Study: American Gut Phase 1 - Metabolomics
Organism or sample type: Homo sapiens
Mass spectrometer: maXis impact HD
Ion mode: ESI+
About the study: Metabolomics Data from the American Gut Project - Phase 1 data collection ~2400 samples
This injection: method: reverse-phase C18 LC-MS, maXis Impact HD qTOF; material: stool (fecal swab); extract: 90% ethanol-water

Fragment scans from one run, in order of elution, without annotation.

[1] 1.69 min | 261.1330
84.045	4
84.082	7
86.098	7
125.049	3
128.999	3
132.099	13
141.075	3
148.057	3
168.082	4
175.940	4
182.082	7
189.101	3
190.116	4
191.024	3
196.921	5
199.174	4
203.142	3
244.876	4
246.925	4
247.060	6
261.131	100

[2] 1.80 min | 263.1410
86.096	4
150.059	3
193.048	3
261.131	100

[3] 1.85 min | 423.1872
182.980	6
191.089	6
199.072	6
237.076	7
244.107	7
281.048	8
286.988	6
297.035	5
313.203	7
324.739	6
331.187	7
332.841	6
336.932	7
345.180	5
352.917	6
388.953	7
403.061	7
403.170	7
421.066	6
421.131	10
423.182	100

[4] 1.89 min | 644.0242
170.079	60
221.024	53
243.107	65
259.105	40
334.950	58
347.851	70
361.051	74
382.956	74
394.084	65
441.048	40
449.136	56
453.038	95
474.999	100
493.034	81
511.051	42
515.843	40
563.045	51
569.843	56
574.655	86
584.906	44
586.682	79
590.739	37
618.648	60
621.967	40
640.991	53
641.422	56
641.499	37

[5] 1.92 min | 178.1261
91.057	9
119.049	30
131.003	8
146.960	7
150.014	15
155.101	11
159.958	5
167.030	12
175.045	7
178.125	100

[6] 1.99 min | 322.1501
128.073	15
195.079	16
218.137	4
228.911	4
260.937	3
274.002	3
277.133	4
279.725	3
303.102	5
303.143	100
304.145	8

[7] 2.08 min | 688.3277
86.060	7
114.052	10
131.081	19
135.005	11
145.099	19
173.090	8
175.096	9
182.127	9
188.086	7
230.125	10
231.114	9
237.125	10
259.141	10
268.133	6
276.054	10
283.026	7
317.150	10
319.064	11
327.120	8
344.164	7
345.169	13
361.179	6
372.113	10
375.091	10
390.928	16
413.232	9
457.250	8
459.219	7
470.231	8
489.504	9
516.238	6
545.000	9
549.304	11
608.041	11
643.345	8
688.323	100

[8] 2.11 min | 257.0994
86.096	4
117.112	4
127.060	2
133.084	3
137.062	4
140.068	9
142.062	2
154.047	4
163.977	4
167.090	3
179.084	3
185.034	3
196.093	3
208.045	2
209.919	4
222.129	3
225.109	3
238.931	2
239.151	2
241.035	3
250.930	3
255.085	4
255.137	2
257.099	100

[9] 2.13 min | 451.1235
154.967	8
160.999	11
176.109	9
228.904	6
235.112	7
247.147	8
255.107	8
278.142	6
283.120	6
284.128	8
294.105	6
311.921	10
323.224	7
332.174	10
337.204	7
342.032	8
363.739	10
363.802	5
381.037	5
388.894	6
394.134	12
408.894	10
412.115	10
431.114	10
435.194	8
449.133	9
451.120	100

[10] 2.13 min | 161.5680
125.963	14
126.040	24
135.051	15
139.052	100
148.059	83
149.060	15
152.062	13

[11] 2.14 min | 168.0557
84.959	3
126.048	13
133.019	3
135.047	5
139.021	3
139.053	17
140.063	3
143.996	5
144.961	2
146.040	3
147.038	2
148.059	7
150.035	4
155.049	4
161.007	3
162.008	4
165.203	4
168.054	100

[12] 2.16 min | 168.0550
84.961	7
86.976	3
102.971	3
111.029	3
120.978	3
126.045	12
126.144	3
126.967	2
128.011	2
132.045	4
132.959	4
133.032	3
135.047	6
139.055	12
140.051	6
146.044	4
149.958	2
150.057	3
151.029	4
155.050	4
162.006	2
163.027	5
166.065	2
168.056	100

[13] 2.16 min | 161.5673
98.978	6
100.993	12
112.881	8
113.038	26
117.037	10
118.999	10
126.044	78
133.045	9
135.048	11
139.051	100
139.981	33
140.055	12
145.018	22
148.058	44
157.103	10
159.206	9
159.881	13

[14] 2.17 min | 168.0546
80.946	2
84.960	13
91.027	2
104.030	4
126.045	14
134.972	3
135.052	3
139.053	14
143.996	4
146.043	4
148.058	7
149.967	2
151.094	3
155.048	3
168.056	100

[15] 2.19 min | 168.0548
77.037	4
84.962	18
100.991	3
102.970	3
120.023	3
122.060	6
125.988	4
126.045	9
126.986	3
133.032	4
135.052	5
139.053	4
140.984	4
143.999	4
146.033	3
148.058	13
151.042	3
151.096	4
154.964	3
162.006	10
168.056	100

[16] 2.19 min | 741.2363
175.117	7
183.024	6
183.994	7
197.988	7
201.033	7
213.163	8
232.028	5
240.099	6
271.025	5
272.015	6
291.069	7
294.964	7
297.989	6
317.092	8
320.138	6
325.032	7
333.037	5
374.154	6
380.082	7
398.082	10
408.054	5
409.071	5
430.127	6
448.448	6
512.123	5
548.136	5
569.148	23
570.135	6
595.132	5
628.573	7
645.136	6
669.704	7
684.227	6
685.628	7
739.264	6
741.242	100

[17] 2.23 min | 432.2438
89.058	5
90.063	5
97.026	5
116.069	5
133.084	16
134.085	6
135.020	7
157.132	6
177.110	6
186.089	8
217.126	5
240.995	5
268.098	7
272.120	7
282.174	5
283.135	5
283.175	100
284.183	5
284.275	5
291.103	9
306.064	9
307.130	8
312.033	7
334.105	8
351.141	8
357.049	7
365.317	10
368.078	5
371.109	5
372.976	7
403.118	5
417.111	6
417.191	28
418.191	6
430.194	5
432.242	28

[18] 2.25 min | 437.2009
89.060	6
120.058	6
130.064	3
139.051	3
165.914	4
216.102	3
239.072	5
247.124	4
284.999	3
299.108	4
301.018	3
301.833	3
316.060	6
319.065	3
327.076	3
334.174	4
334.875	4
349.187	13
357.087	6
357.207	5
399.124	4
405.004	6
412.154	3
417.179	7
437.196	100

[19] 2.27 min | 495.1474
84.044	3
87.094	3
95.086	3
100.023	2
117.058	3
124.995	3
136.075	3
157.075	3
169.029	5
177.114	3
181.061	4
193.067	4
209.004	3
248.974	3
256.005	2
305.116	3
318.658	3
324.129	2
325.083	3
336.150	3
339.040	3
359.056	2
359.248	2
375.194	7
380.974	2
385.179	3
436.184	3
444.807	3
457.081	3
458.217	3
474.158	3
479.259	4
490.055	3
493.138	5
493.182	3
495.147	100

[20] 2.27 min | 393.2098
116.069	19
120.082	8
136.936	12
149.024	12
150.054	9
172.058	10
185.888	9
186.145	7
187.146	9
194.048	8
208.096	10
213.075	9
215.140	8
217.047	9
218.051	8
220.135	9
231.058	8
233.095	8
251.928	9
261.156	8
272.130	7
279.006	8
296.882	13
316.115	7
330.187	8
333.095	7
347.160	7
349.221	7
359.120	6
360.206	8
369.010	10
372.922	8
383.153	9
391.126	15
391.199	8
393.209	100

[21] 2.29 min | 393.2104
102.053	11
165.039	7
184.077	6
215.139	33
226.087	11
231.902	14
245.109	14
247.217	5
261.146	10
271.973	8
278.064	9
281.069	6
330.891	7
344.970	7
345.093	10
373.120	7
389.007	5
391.183	7
393.211	100

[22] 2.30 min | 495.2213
87.043	9
89.059	9
124.998	29
127.086	6
133.088	17
169.028	14
178.096	8
189.965	8
208.027	7
215.138	11
221.065	9
239.085	8
240.093	7
245.026	7
245.187	7
255.081	7
267.088	7
286.841	7
304.197	12
313.281	7
336.950	7
354.150	8
369.073	10
371.128	8
375.201	16
376.201	13
386.987	9
403.956	6
409.172	8
420.944	7
435.067	13
440.063	7
475.179	6
492.225	11
493.172	13
495.217	100

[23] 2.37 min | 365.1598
305.158	11
363.162	100
365.162	7

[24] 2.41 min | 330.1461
86.099	7
98.973	8
108.046	5
116.074	7
117.059	9
120.047	7
122.060	10
133.081	6
136.044	9
141.002	8
146.078	9
150.088	17
151.099	5
151.119	7
153.067	23
166.085	8
170.077	6
183.003	6
183.150	6
189.137	8
192.100	7
205.101	16
213.153	7
215.141	17
219.120	6
235.109	100
238.009	12
241.025	7
258.083	8
283.124	9
298.972	8
309.045	6
312.920	5
313.157	6
317.033	9
330.145	64

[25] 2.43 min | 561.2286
133.088	3
158.031	6
170.079	4
199.188	4
235.136	3
246.091	3
251.129	4
253.058	3
264.105	3
323.116	4
326.841	3
331.170	4
349.178	4
350.920	5
353.212	4
405.038	4
410.156	4
411.112	5
412.136	4
455.162	3
461.236	4
463.250	9
464.261	5
466.059	5
467.013	4
479.239	3
481.258	45
483.243	4
487.972	3
529.479	4
541.252	4
543.214	4
544.223	4
558.966	4
559.338	3
561.226	100

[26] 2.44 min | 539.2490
89.061	100
124.999	76
135.025	23
151.062	24
167.001	28
169.026	30
196.029	23
199.063	25
212.106	30
215.135	26
222.022	33
224.057	27
259.111	26
267.125	29
273.109	32
294.147	31
295.130	43
299.009	25
299.064	28
315.078	38
315.999	28
333.168	25
362.169	26
419.219	34
422.103	30
429.177	31
437.232	26
439.239	38
459.225	24
461.128	24
490.223	33
518.264	24
519.164	24
519.293	24
523.246	43
539.248	100

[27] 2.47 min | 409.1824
275.113	3
363.166	2
403.200	2
407.188	60
409.184	100

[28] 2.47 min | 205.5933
98.946	5
108.042	5
126.044	4
135.040	4
139.053	16
145.020	9
148.057	18
149.131	4
160.060	3
161.043	5
161.065	65
162.064	4
163.027	26
165.829	4
169.044	3
172.196	4
175.178	3
181.038	14
183.079	100
184.078	4
189.044	20
196.093	3

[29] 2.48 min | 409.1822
349.183	9
407.188	100
409.183	61

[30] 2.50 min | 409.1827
349.183	12
407.190	100
409.186	14

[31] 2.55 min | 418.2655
87.043	6
89.061	28
103.039	100
103.075	15
121.087	13
131.069	9
133.086	18
145.049	9
147.065	19
147.101	7
163.097	9
165.111	7
175.100	9
176.095	6
177.109	11
191.091	36
207.124	8
235.121	12
236.120	6
269.158	16
279.141	9
283.128	8
294.069	6
295.169	18
297.156	12
323.178	11
327.204	8
353.182	51
363.159	24
371.186	8
381.693	6
399.184	94
400.189	21
416.128	9
416.212	56
418.271	23

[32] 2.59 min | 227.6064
80.058	4
89.060	5
126.043	10
134.037	5
139.054	7
140.062	4
143.004	4
145.016	22
147.051	5
147.973	7
148.058	6
156.038	4
159.034	4
159.050	4
161.009	5
161.065	98
163.028	34
174.076	6
181.039	17
183.077	100
184.075	4
189.045	36
195.059	4
196.085	16
201.042	6
205.091	96
206.097	5
207.054	70
208.101	5
225.062	13

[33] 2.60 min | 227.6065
89.060	4
100.993	3
126.046	7
139.055	4
141.077	3
143.812	4
145.017	16
148.061	5
159.033	5
161.066	64
163.029	42
167.024	3
174.073	7
181.039	15
182.067	4
183.079	39
185.062	3
186.955	4
189.042	18
196.090	7
205.005	4
205.040	5
205.092	100
207.055	39
225.066	19

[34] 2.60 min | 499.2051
163.024	3
189.041	3
207.054	11
231.059	5
233.073	4
251.079	17
259.085	4
277.095	8
334.089	3
365.151	7
374.399	4
409.177	7
453.202	100
454.203	10
455.215	3
479.247	6
497.258	20

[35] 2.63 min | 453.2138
393.211	10
451.216	100
453.212	10

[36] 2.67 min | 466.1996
84.045	5
87.040	3
136.079	4
175.095	4
207.012	4
232.161	4
239.112	4
242.118	4
250.100	7
251.161	4
257.112	4
284.196	6
285.137	4
287.148	4
296.108	5
319.135	4
334.103	4
336.175	4
349.181	14
363.160	4
372.100	4
372.223	7
384.209	4
386.200	3
407.189	93
408.198	12
409.209	6
410.206	4
416.243	4
419.166	4
431.230	4
446.211	3
457.193	3
463.254	4
463.294	8
466.197	100

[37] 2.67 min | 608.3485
87.048	3
89.060	20
131.071	3
133.087	18
135.020	3
141.102	2
177.111	6
230.117	3
244.143	3
327.202	2
365.171	2
411.139	3
415.252	4
434.479	3
450.205	3
457.144	3
459.282	73
460.286	17
481.262	3
483.123	2
519.208	3
522.187	3
542.304	2
550.401	3
551.264	2
587.678	2
593.304	6
594.293	3
606.336	2
608.348	100

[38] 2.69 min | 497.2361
495.241	62
497.237	100

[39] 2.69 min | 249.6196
139.050	13
145.019	34
161.066	42
163.028	39
181.039	19
183.079	27
189.045	30
193.066	6
196.087	24
205.036	4
205.091	42
207.054	44
208.058	4
218.103	5
225.065	17
227.105	100
228.107	10
233.071	41

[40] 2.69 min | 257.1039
89.062	25
110.043	7
116.962	15
134.029	8
137.036	10
143.908	13
144.104	7
147.038	52
148.034	12
156.048	13
160.047	46
173.015	7
178.997	34
180.111	9
182.059	8
185.129	7
203.069	11
204.076	17
205.015	14
205.074	10
210.111	11
213.077	8
223.032	7
225.076	13
226.091	9
230.024	11
231.036	9
234.091	9
235.089	14
236.088	7
239.155	10
249.040	13
257.104	100
